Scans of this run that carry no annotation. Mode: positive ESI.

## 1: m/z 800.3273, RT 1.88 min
# very strong [over 50%]
280.0964
# strong [15 to 50%]
540.2123
# medium [4 to 15%]
345.0751, 410.1543
# weak [up to 4%]
605.1902

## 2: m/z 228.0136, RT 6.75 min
# very strong [over 50%]
228.0146
# strong [15 to 50%]
136.0387, 180.0107, 147.0308
# medium [4 to 15%]
97.0091

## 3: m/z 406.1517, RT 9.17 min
# very strong [over 50%]
105.0693
# strong [15 to 50%]
121.0637, 286.0943
# medium [4 to 15%]
185.0105

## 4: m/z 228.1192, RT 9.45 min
# very strong [over 50%]
216.6116, 207.6064
# medium [4 to 15%]
158.0477

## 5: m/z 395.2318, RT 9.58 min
# very strong [over 50%]
376.2598, 395.2332
# strong [15 to 50%]
302.1863
# medium [4 to 15%]
275.1754, 292.2015

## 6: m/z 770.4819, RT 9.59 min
# very strong [over 50%]
398.2416
# strong [15 to 50%]
376.2600
# medium [4 to 15%]
393.2865, 395.2337
# weak [up to 4%]
582.8588, 404.2386, 395.7347

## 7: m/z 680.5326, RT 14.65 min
# very strong [over 50%]
353.2657, 350.2574
# strong [15 to 50%]
515.3961
# medium [4 to 15%]
231.1423
# weak [up to 4%]
115.0860, 387.2413

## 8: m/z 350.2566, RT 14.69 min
# very strong [over 50%]
350.2567
# strong [15 to 50%]
131.0008, 295.1941, 313.2044
# medium [4 to 15%]
112.0271, 231.1418, 331.2151, 95.0853
# weak [up to 4%]
71.0850

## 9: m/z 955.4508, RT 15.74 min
# very strong [over 50%]
637.3054
# strong [15 to 50%]
581.2427
# weak [up to 4%]
525.1806

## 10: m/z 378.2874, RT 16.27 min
# very strong [over 50%]
378.2890
# strong [15 to 50%]
131.0009, 323.2255, 112.0274, 341.2358
# medium [4 to 15%]
223.0486

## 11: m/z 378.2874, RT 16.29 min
# very strong [over 50%]
378.2893
# strong [15 to 50%]
131.0011, 323.2260, 341.2386
# medium [4 to 15%]
223.0480

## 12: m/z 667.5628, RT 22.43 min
# very strong [over 50%]
115.0861, 667.5623
# strong [15 to 50%]
352.2843
# medium [4 to 15%]
333.2927

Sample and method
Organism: Burkholderia cenocepacia
Acquired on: impact II
Time: 48 h
Strain: C5424
Medium: LB
Extract: ethyl acetate liquid-liquid
Treatment: vehicle (DMSO)
Data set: Burkholderia trimethoprim SCFM2vsLB
Tags: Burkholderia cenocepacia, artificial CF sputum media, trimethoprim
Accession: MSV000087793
